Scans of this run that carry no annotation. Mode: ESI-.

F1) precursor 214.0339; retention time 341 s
mz: [41.0149, 44.9992, 72.0467, 72.9920, 74.0268, 88.0386, 118.0519]
abundance: [5, 5, 3, 58, 100, 5, 34]

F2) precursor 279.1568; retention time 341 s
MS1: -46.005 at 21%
mz: [74.0256, 116.0452, 118.0488, 121.0013]
abundance: [100, 3, 87, 5]

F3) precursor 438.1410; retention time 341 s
mz: [72.9932, 74.0232, 74.0280, 113.0212, 118.0519, 123.0159, 130.0649, 175.0425, 215.0562, 229.0732, 235.0666, 259.0856, 281.0692, 438.1418]
abundance: [3, 6, 6, 3, 100, 3, 6, 6, 3, 3, 3, 10, 6, 13]

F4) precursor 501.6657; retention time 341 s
mz: [78.9604, 96.9677, 118.0473, 134.0467, 158.9269, 210.9996, 235.0386, 254.2502, 259.0765, 272.9590, 288.0902, 339.0771, 384.1923, 458.2259]
abundance: [100, 11, 11, 44, 11, 11, 11, 11, 11, 22, 11, 22, 22, 22]

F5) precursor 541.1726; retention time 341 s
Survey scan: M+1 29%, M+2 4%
mz: [118.0488, 259.0901]
abundance: [31, 100]

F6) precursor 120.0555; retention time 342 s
mz: [59.0160, 60.0187, 60.0274, 76.0289, 76.0338]
abundance: [69, 100, 34, 52, 17]

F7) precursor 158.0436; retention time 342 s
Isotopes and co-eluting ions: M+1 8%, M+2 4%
mz: [59.0116, 59.0192, 60.0219, 61.9886, 74.0268]
abundance: [25, 25, 25, 25, 100]

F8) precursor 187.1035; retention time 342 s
mz: [41.9961, 97.0618, 125.0927, 125.1021, 145.1038]
abundance: [100, 100, 100, 100, 100]

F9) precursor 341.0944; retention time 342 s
mz: [74.0232, 118.0488, 145.0632, 259.0923]
abundance: [22, 100, 3, 6]

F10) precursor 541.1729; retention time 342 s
mz: [118.0488, 215.0665, 259.0923]
abundance: [36, 4, 100]

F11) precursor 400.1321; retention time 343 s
mz: [74.0244, 118.0503, 215.0623, 259.0901]
abundance: [10, 100, 5, 36]

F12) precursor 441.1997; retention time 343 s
mz: [88.0439, 98.0277, 113.0286, 114.0543, 118.0534, 128.0313, 130.0568, 211.1139, 252.1038, 259.0968, 282.1114, 323.1692, 367.1633, 397.1703]
abundance: [28, 14, 35, 21, 21, 14, 14, 28, 35, 41, 21, 42, 21, 100]

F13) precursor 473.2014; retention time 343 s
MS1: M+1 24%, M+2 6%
mz: [114.0167, 131.0458, 186.0887, 201.0949, 272.1308, 296.1376, 314.1495, 315.1540, 411.1670, 429.1733, 473.1990]
abundance: [8, 3, 14, 4, 4, 5, 100, 4, 8, 58, 47]

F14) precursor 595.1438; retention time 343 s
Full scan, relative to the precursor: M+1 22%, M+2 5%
mz: [134.0483, 211.0016, 328.0475, 346.0573, 437.0571, 460.0866, 572.1091, 595.1470]
abundance: [50, 2, 19, 5, 2, 21, 5, 100]

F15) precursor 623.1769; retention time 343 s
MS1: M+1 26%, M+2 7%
mz: [118.0503, 134.0466, 200.0561, 259.0901, 328.0500, 341.0879, 346.0494, 400.1357, 460.0745, 595.1333, 596.1484]
abundance: [5, 23, 3, 100, 5, 4, 3, 5, 4, 41, 5]

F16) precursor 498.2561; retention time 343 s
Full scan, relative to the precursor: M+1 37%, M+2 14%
mz: [74.0195, 115.0031, 118.0488, 132.0337, 187.1156, 259.0878, 275.0616, 364.2237, 364.2505, 382.2475, 383.2261, 454.2581, 454.2730, 498.2626]
abundance: [8, 12, 65, 12, 8, 77, 8, 12, 12, 35, 100, 12, 8, 55]

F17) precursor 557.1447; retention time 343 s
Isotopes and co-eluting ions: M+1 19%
mz: [118.0503, 193.1352, 215.0562, 245.0942, 259.0946, 260.0952, 275.0546, 357.2317, 364.2318, 382.2530, 383.2261, 383.2481, 394.0485, 498.2563]
abundance: [27, 3, 3, 3, 100, 3, 10, 3, 3, 10, 7, 7, 3, 10]

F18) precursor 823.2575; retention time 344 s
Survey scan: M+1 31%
mz: [134.0466, 259.0923, 328.0424, 346.0468, 346.0729, 400.1245, 460.0866, 541.1651, 572.1091, 595.1470, 596.1107, 596.1484, 682.1562, 682.2076]
abundance: [37, 57, 16, 5, 3, 5, 10, 22, 3, 100, 3, 5, 3, 6]

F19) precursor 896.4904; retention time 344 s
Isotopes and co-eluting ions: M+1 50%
mz: [259.0923, 400.1245, 460.0715, 541.1749, 572.1226, 595.1367, 595.1641, 596.1175, 596.1552, 639.3391, 682.1965, 893.6428, 893.6764, 896.4846]
abundance: [8, 1, 1, 1, 1, 6, 3, 1, 1, 1, 1, 1, 2, 100]

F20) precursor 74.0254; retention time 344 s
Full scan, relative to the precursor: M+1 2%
mz: [74.0280]
abundance: [100]

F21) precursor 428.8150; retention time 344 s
mz: [74.0219, 87.0644, 113.0211, 116.0482, 116.0739, 117.0220, 118.0533, 131.0506, 156.0456, 186.0791, 296.1327, 314.1818]
abundance: [33, 33, 33, 67, 33, 67, 100, 33, 33, 33, 33, 33]

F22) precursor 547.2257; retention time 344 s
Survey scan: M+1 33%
mz: [74.0256, 113.0226, 118.0488, 161.0472, 406.1817]
abundance: [9, 15, 100, 8, 14]

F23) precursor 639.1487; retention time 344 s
mz: [259.0877, 369.1826, 369.2016]
abundance: [100, 42, 90]

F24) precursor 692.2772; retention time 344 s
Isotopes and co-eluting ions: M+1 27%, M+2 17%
mz: [259.0923, 369.1772, 571.2556, 573.2725, 639.3496, 692.2857]
abundance: [6, 4, 8, 5, 100, 11]

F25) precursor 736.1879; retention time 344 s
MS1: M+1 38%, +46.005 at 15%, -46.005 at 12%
mz: [259.0809, 539.2838, 571.2623, 595.1400, 596.1379, 617.1062, 617.1306, 639.3567, 692.2598]
abundance: [5, 5, 10, 100, 8, 5, 8, 38, 5]

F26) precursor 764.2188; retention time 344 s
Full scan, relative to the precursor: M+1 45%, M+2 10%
mz: [118.0503, 200.0501, 259.0945, 260.0929, 400.1216, 422.0999, 482.1262, 541.1617, 541.1780, 563.1339, 595.1640, 596.1517, 639.3389]
abundance: [6, 4, 100, 4, 6, 4, 9, 4, 11, 4, 9, 4, 9]

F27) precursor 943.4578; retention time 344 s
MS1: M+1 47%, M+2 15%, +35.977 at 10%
mz: [118.0518, 200.0601, 259.0945, 260.0884, 400.1244, 482.1323, 541.1552, 595.1332, 704.1707, 764.3940, 802.1636, 803.1509, 824.1165, 943.4554]
abundance: [3, 5, 52, 3, 3, 5, 5, 5, 3, 3, 3, 3, 3, 100]

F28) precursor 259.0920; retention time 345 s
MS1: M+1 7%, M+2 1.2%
mz: [74.0244, 118.0503]
abundance: [100, 89]

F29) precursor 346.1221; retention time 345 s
mz: [74.0232, 87.0539, 104.0309, 113.0211, 118.0564, 131.0490, 143.0427, 145.0614, 161.0579, 175.0721, 184.0509, 205.0877, 240.0149]
abundance: [11, 11, 4, 7, 7, 100, 4, 4, 38, 7, 4, 36, 4]

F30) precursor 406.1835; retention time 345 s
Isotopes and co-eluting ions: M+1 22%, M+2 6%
mz: [59.0159, 89.0275, 100.0384, 101.0232, 119.0340, 141.1049, 185.0913]
abundance: [4, 5, 6, 4, 5, 13, 100]

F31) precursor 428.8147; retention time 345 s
mz: [71.0151, 114.0227, 116.0694, 117.0159, 118.0457, 127.0490, 134.0515, 141.1049, 145.1054, 155.0432, 185.0932, 314.1420, 394.1935, 406.1846]
abundance: [7, 7, 7, 7, 13, 7, 13, 13, 13, 7, 100, 13, 13, 26]

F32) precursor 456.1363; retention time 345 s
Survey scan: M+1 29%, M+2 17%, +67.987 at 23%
mz: [74.0207, 88.0373, 89.0236, 118.0518, 144.0292, 150.0211, 161.0365, 161.0472, 173.0995, 184.1024, 271.1071, 315.0916, 412.2018, 412.2275]
abundance: [4, 4, 9, 21, 4, 9, 4, 4, 4, 4, 4, 100, 13, 9]

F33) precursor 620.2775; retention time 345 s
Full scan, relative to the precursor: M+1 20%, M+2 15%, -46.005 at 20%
mz: [259.0945, 315.0741, 315.1016, 346.1461, 456.1466, 532.1906, 532.2262, 533.2153, 574.4337, 576.2369, 577.2121, 577.2425, 590.2789]
abundance: [32, 16, 32, 16, 16, 16, 80, 16, 16, 100, 16, 32, 16]

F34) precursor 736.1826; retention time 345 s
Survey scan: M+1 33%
mz: [257.0809, 259.0945, 328.0423, 443.1560, 460.0895, 482.0861, 532.1970, 532.2262, 576.2200, 595.1469, 596.1483, 620.2552, 620.2832, 736.1907]
abundance: [3, 10, 3, 3, 3, 3, 3, 3, 3, 100, 7, 7, 7, 10]

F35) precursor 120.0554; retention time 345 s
mz: [59.0171, 59.0268, 60.0187, 74.0280, 76.0289]
abundance: [100, 13, 98, 26, 26]

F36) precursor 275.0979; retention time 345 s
mz: [41.9998, 74.0244, 118.0488, 167.0799]
abundance: [5, 100, 89, 5]

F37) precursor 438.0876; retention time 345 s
mz: [74.0208, 102.0569, 102.0626, 113.0257, 118.0488, 128.0313, 142.0547, 144.0479, 190.0545, 241.0633, 259.0834, 275.1060, 297.0452, 319.0801]
abundance: [7, 7, 7, 18, 100, 11, 7, 7, 11, 11, 7, 7, 7, 7]

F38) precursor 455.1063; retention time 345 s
mz: [74.0232, 110.9839, 113.0212, 118.0519, 135.0213, 143.0479, 161.0419, 173.0978, 215.0624, 218.0815, 259.0879, 314.0625, 315.0843, 315.1042]
abundance: [19, 9, 9, 100, 9, 28, 9, 19, 19, 9, 37, 94, 46, 28]

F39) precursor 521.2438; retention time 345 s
mz: [113.0242, 118.0488, 220.0801, 239.1104, 256.1155, 256.1290, 259.0924, 260.0953, 261.0684, 270.1457, 300.1604, 303.0619, 477.2087, 521.2427]
abundance: [14, 41, 14, 14, 14, 27, 14, 14, 27, 14, 100, 14, 27, 27]

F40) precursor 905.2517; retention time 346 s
mz: [200.0582, 259.0901, 260.0976, 341.0828, 341.0984, 400.1275, 400.1443, 482.1203, 541.1653, 623.1636, 623.1776, 623.2056, 682.2078, 905.2572]
abundance: [12, 100, 24, 24, 12, 36, 12, 12, 36, 24, 61, 36, 49, 24]

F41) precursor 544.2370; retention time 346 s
mz: [131.0443, 131.0845, 173.0941, 257.1239, 385.1762, 482.1943, 482.2221, 500.1685, 500.2124, 501.2155, 526.2367]
abundance: [6, 6, 85, 11, 50, 34, 6, 6, 100, 11, 8]

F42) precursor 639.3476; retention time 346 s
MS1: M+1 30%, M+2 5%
mz: [369.1910, 639.3429]
abundance: [1, 100]

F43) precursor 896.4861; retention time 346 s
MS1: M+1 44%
mz: [639.3429, 640.3381, 896.4849]
abundance: [21, 1, 100]

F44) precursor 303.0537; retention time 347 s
mz: [78.9617, 96.9691, 100.0202, 152.9961, 171.0060, 245.0438]
abundance: [54, 4, 7, 100, 27, 5]

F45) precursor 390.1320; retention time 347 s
mz: [46.9975, 88.0400, 125.0708, 127.0523, 128.0346, 155.0661, 171.0041, 190.0526, 199.0658, 200.0682, 213.0191, 241.0612]
abundance: [10, 21, 10, 10, 41, 10, 21, 10, 100, 10, 10, 31]

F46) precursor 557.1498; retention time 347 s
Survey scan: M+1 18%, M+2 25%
mz: [118.0504, 152.9995, 245.0416, 259.0902]
abundance: [5, 5, 100, 11]

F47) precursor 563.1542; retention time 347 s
mz: [118.0489, 153.0013, 215.0604, 245.0416, 252.0504, 259.0880, 275.0548, 301.1132, 334.0532, 378.0944, 416.2030, 422.1061, 423.1085, 438.1774]
abundance: [19, 7, 4, 100, 4, 77, 4, 4, 4, 11, 4, 7, 4, 4]

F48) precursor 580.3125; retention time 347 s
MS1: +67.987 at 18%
mz: [118.0504, 130.0858, 134.0435, 245.0438, 259.0902, 259.1038, 260.0932, 268.1288, 298.1773, 328.0452, 395.2128, 449.2202, 572.1129]
abundance: [40, 20, 20, 20, 100, 20, 20, 20, 40, 40, 20, 20, 40]

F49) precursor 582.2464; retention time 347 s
mz: [118.0504, 200.0523, 245.0394, 259.0925, 301.0766, 318.1197, 418.1718, 462.1991, 481.1830, 518.2637, 538.1951, 538.2309, 564.2286, 580.3091]
abundance: [15, 15, 61, 15, 31, 15, 100, 76, 31, 31, 31, 31, 31, 46]

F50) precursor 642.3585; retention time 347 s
mz: [134.0500, 135.0459, 328.0376, 346.0471, 460.0809, 501.2157, 546.2275, 595.1406, 596.1214, 596.1489, 628.2955, 642.3560]
abundance: [26, 6, 12, 6, 12, 6, 6, 100, 6, 12, 6, 82]

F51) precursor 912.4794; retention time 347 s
mz: [259.0880, 460.0719, 595.0961, 595.1338, 596.1317, 642.2776, 642.3596, 642.3810, 642.3952, 824.3796, 909.5876, 909.6216]
abundance: [18, 18, 18, 70, 18, 18, 100, 53, 35, 18, 18, 18]

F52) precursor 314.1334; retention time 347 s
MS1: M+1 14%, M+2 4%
mz: [58.0314, 74.0244, 110.9825, 118.0489, 129.1021, 131.0829, 173.0942]
abundance: [3, 31, 4, 63, 4, 25, 100]

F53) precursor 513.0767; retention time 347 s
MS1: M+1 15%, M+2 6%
mz: [153.0013, 245.0438]
abundance: [5, 100]

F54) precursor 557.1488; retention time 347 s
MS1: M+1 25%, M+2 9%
mz: [78.9604, 152.9943, 245.0372, 259.0970, 416.2116]
abundance: [3, 4, 100, 7, 3]

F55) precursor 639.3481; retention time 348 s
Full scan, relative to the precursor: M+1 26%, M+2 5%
mz: [369.1911, 639.3467]
abundance: [1, 100]

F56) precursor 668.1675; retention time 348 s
mz: [245.0416, 259.0902, 386.0815, 639.3431, 640.3561]
abundance: [4, 3, 6, 100, 10]

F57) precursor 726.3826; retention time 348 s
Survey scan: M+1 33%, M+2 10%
mz: [245.0306, 259.0970, 386.0787, 468.2393, 469.2433, 591.2734, 637.3196, 639.3431, 640.2921, 640.3455, 682.1347, 696.3518, 724.0835, 726.3766]
abundance: [2, 7, 11, 2, 4, 2, 2, 52, 2, 7, 2, 4, 2, 100]

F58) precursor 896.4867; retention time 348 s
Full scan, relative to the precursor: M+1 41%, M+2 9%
mz: [896.4853]
abundance: [100]

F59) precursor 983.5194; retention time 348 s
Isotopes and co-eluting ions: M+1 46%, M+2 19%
mz: [896.4811, 897.4785, 983.5150]
abundance: [100, 13, 64]

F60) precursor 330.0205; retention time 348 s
mz: [58.0270, 61.9886, 74.0195, 78.9579, 83.0576, 88.0373, 114.0558, 118.0488, 125.0707, 131.0796, 152.9960, 171.0077, 173.0903, 245.0480]
abundance: [5, 5, 5, 20, 5, 5, 10, 10, 10, 34, 100, 29, 25, 59]

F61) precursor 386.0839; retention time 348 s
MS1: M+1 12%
mz: [78.9591, 152.9960, 171.0040, 245.0414]
abundance: [8, 46, 14, 100]

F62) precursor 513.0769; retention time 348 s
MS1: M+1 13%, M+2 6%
mz: [152.9960, 245.0414]
abundance: [6, 100]

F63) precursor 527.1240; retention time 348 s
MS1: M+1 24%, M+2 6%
mz: [118.0503, 152.9960, 245.0392, 259.0901, 386.0839]
abundance: [5, 5, 100, 5, 14]

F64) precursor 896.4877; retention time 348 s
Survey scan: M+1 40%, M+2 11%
mz: [896.4846]
abundance: [100]

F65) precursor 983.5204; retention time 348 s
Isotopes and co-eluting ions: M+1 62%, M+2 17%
mz: [896.4803, 897.4861, 983.5187]
abundance: [100, 11, 63]

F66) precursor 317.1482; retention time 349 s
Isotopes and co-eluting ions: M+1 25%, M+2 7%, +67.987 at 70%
mz: [73.0376, 74.0220, 85.0414, 87.0500, 88.0386, 103.0486, 115.0875, 118.0396, 118.0503, 125.0361, 131.0474, 131.9788, 141.0699, 145.0547]
abundance: [33, 33, 33, 33, 100, 33, 33, 33, 67, 33, 33, 33, 33, 33]

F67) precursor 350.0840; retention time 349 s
mz: [74.0244, 78.9591, 110.0636, 110.0754, 118.0473, 120.0126, 124.0388, 127.0395, 127.0538, 145.0970, 151.0901, 154.0527, 154.0667, 190.9737]
abundance: [67, 33, 33, 33, 100, 67, 33, 33, 33, 33, 33, 33, 67, 67]

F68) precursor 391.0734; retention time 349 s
mz: [74.0208, 110.0444, 120.0110, 127.0490, 128.0345, 160.0626, 169.0600, 176.0459, 199.0696, 205.0737, 218.0606, 287.0846, 299.1023, 305.0783]
abundance: [33, 33, 33, 33, 67, 33, 100, 33, 33, 33, 67, 33, 67, 67]

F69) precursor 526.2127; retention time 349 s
mz: [118.0488, 154.0615, 193.0688, 245.0392, 259.0923, 266.0755, 298.1335, 366.1920, 381.2289, 386.0729, 386.0950, 452.2000, 482.2003, 496.1946]
abundance: [21, 41, 10, 100, 21, 10, 10, 10, 10, 31, 21, 31, 41, 52]

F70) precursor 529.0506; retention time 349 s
mz: [78.9616, 118.0473, 152.9994, 245.0392, 246.0498, 247.0559, 259.0901, 260.0884, 277.1045, 303.0496, 350.0891, 388.0854, 485.2382, 496.1915]
abundance: [5, 5, 10, 100, 5, 5, 5, 5, 5, 5, 10, 10, 15, 10]

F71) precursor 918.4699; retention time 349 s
mz: [245.0414, 259.0855, 661.3256, 888.4627, 889.4640, 900.4648, 901.4517, 901.4854, 915.5678, 918.4612]
abundance: [3, 3, 8, 61, 9, 15, 3, 3, 3, 100]

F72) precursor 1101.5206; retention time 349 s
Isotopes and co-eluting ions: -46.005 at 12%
mz: [888.3873, 888.4543, 888.4711, 888.5046, 889.4388, 900.4352, 918.4527, 918.4953, 919.4239, 919.4665, 982.1750, 1042.1973, 1071.4725, 1101.5125]
abundance: [2, 8, 4, 4, 2, 4, 13, 8, 4, 2, 2, 4, 4, 100]

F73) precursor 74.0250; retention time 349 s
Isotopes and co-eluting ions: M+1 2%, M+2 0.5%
mz: [45.0002, 58.0099, 74.0256]
abundance: [18, 18, 100]

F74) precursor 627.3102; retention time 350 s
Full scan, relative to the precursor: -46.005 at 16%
mz: [100.0399, 154.0598, 245.0415, 259.0901, 384.1703, 384.1979, 395.2043, 455.2171, 515.2354, 539.2613, 540.2407, 540.2864, 583.2847, 627.3060]
abundance: [4, 4, 12, 4, 4, 4, 4, 4, 16, 20, 8, 8, 67, 100]

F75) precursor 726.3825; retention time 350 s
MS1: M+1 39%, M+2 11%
mz: [154.0615, 245.0481, 259.0811, 259.0947, 469.2339, 539.2548, 583.2609, 583.2847, 627.3095, 638.1497, 696.3441, 696.3589, 724.0908, 726.3839]
abundance: [1, 1, 1, 2, 2, 1, 1, 1, 4, 1, 3, 1, 1, 100]

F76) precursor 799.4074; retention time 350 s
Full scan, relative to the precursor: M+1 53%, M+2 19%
mz: [259.0901, 338.1412, 341.0828, 428.2222, 445.2619, 459.2613, 524.2465, 556.2862, 583.2880, 645.3472, 726.3801, 727.3727, 727.3954, 799.4165]
abundance: [14, 3, 3, 5, 3, 3, 5, 8, 5, 5, 43, 11, 5, 100]

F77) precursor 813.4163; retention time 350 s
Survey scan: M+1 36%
mz: [259.0788, 271.0911, 459.2583, 469.2309, 524.2272, 539.2581, 556.2828, 557.2842, 726.3726, 795.4169, 799.4006, 799.4482, 810.8673, 813.4221]
abundance: [2, 1, 1, 1, 1, 1, 1, 1, 3, 3, 9, 2, 2, 100]

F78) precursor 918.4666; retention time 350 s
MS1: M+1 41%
mz: [661.3114, 726.3878, 799.3807, 799.4284, 813.4341, 814.4243, 888.4714, 888.5259, 889.4853, 900.4145, 900.4398, 901.4647, 915.5851, 918.4701]
abundance: [4, 3, 3, 3, 21, 6, 58, 3, 11, 4, 9, 4, 3, 100]

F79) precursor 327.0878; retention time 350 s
mz: [78.9579, 80.9645, 96.9677, 100.0202, 144.0512, 152.9977, 171.0096, 207.0444, 245.0393]
abundance: [57, 5, 3, 3, 3, 51, 20, 100, 5]

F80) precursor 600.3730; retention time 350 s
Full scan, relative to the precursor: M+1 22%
mz: [74.0268, 223.1215, 241.1222, 257.1577, 259.0879, 269.1558, 352.1483, 371.2593, 469.2400, 499.3141, 556.2497, 556.3491, 570.2758, 600.3725]
abundance: [10, 10, 20, 10, 10, 10, 10, 10, 100, 20, 30, 96, 20, 84]

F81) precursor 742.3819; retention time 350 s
mz: [259.0947, 366.0577, 443.1917, 611.2876, 671.3949, 671.4386, 701.4370, 702.3341, 702.3713, 702.4123, 702.4346, 724.3442, 724.3744, 742.3766]
abundance: [1, 1, 1, 2, 5, 2, 10, 2, 2, 2, 2, 4, 5, 100]

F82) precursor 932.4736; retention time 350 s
mz: [259.1015, 260.0953, 671.4058, 701.3699, 701.3848, 701.4183, 724.3366, 742.3728, 743.3571, 743.3954, 827.0400, 872.3033, 888.4756, 896.4387]
abundance: [16, 8, 8, 8, 8, 16, 8, 100, 16, 16, 8, 8, 8, 8]

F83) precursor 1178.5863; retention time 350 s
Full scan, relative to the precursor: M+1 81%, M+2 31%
mz: [259.0811, 701.4183, 724.3517, 742.3575, 742.3958, 742.4111, 932.4694, 932.4995, 1118.5394, 1118.5911, 1148.5559, 1148.5940, 1160.5732, 1178.5984]
abundance: [1, 1, 1, 3, 4, 3, 6, 3, 4, 3, 11, 4, 4, 100]

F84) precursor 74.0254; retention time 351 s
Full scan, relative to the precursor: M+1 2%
mz: [41.9998, 44.9992, 58.0056, 74.0268]
abundance: [4, 8, 4, 100]

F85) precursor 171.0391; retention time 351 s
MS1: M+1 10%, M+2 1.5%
mz: [74.0243]
abundance: [100]

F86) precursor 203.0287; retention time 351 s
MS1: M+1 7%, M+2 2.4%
mz: [61.9863, 74.0231, 118.0502]
abundance: [100, 26, 4]

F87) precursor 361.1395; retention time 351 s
mz: [41.9979, 74.0219, 87.0578, 88.0412, 96.0483, 99.0542, 114.0182, 125.0297, 127.0474, 145.0580, 158.0953, 172.0731, 184.0737, 273.1190]
abundance: [7, 7, 29, 31, 7, 7, 7, 7, 15, 29, 11, 11, 15, 100]

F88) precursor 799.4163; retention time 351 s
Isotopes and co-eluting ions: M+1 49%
mz: [89.0209, 100.0426, 101.0246, 170.0845, 185.0913, 259.0831, 445.2674, 467.2328, 485.2441, 485.2627, 485.2781, 524.2332, 767.3724, 799.4236]
abundance: [5, 5, 3, 3, 3, 5, 5, 5, 5, 5, 5, 5, 5, 100]

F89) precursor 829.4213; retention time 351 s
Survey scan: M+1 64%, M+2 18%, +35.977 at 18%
mz: [118.0472, 186.0541, 274.1417, 485.2379, 556.2856, 609.2945, 639.3032, 645.3251, 653.3455, 767.4153, 799.4037, 800.3854, 800.4370, 829.4130]
abundance: [4, 4, 4, 8, 8, 8, 4, 12, 4, 4, 100, 12, 8, 42]

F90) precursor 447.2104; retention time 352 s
mz: [74.0231, 88.0399, 96.0097, 113.0420, 130.0840, 158.0900, 183.1085, 186.1250, 196.0753, 210.0820, 227.1058, 303.0469, 327.1597, 447.2116]
abundance: [3, 3, 3, 7, 100, 7, 4, 5, 11, 7, 27, 4, 35, 8]

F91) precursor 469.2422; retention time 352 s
mz: [99.0570, 116.0739, 130.0856, 184.1062, 210.0718, 227.0994, 227.1164, 231.0337, 241.1307, 257.1597, 297.1951, 298.1599, 327.1699, 469.2426]
abundance: [3, 3, 27, 3, 3, 5, 3, 3, 12, 3, 3, 3, 8, 100]

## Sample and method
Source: Homo sapiens
Acquired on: ABI Sciex 6600 TripleTOF
Preparation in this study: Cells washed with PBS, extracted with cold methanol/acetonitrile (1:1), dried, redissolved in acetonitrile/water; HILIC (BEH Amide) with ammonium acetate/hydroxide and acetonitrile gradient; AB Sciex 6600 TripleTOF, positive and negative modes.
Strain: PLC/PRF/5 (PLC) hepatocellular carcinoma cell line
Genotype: wild type
Material: Cultured cells
Sample: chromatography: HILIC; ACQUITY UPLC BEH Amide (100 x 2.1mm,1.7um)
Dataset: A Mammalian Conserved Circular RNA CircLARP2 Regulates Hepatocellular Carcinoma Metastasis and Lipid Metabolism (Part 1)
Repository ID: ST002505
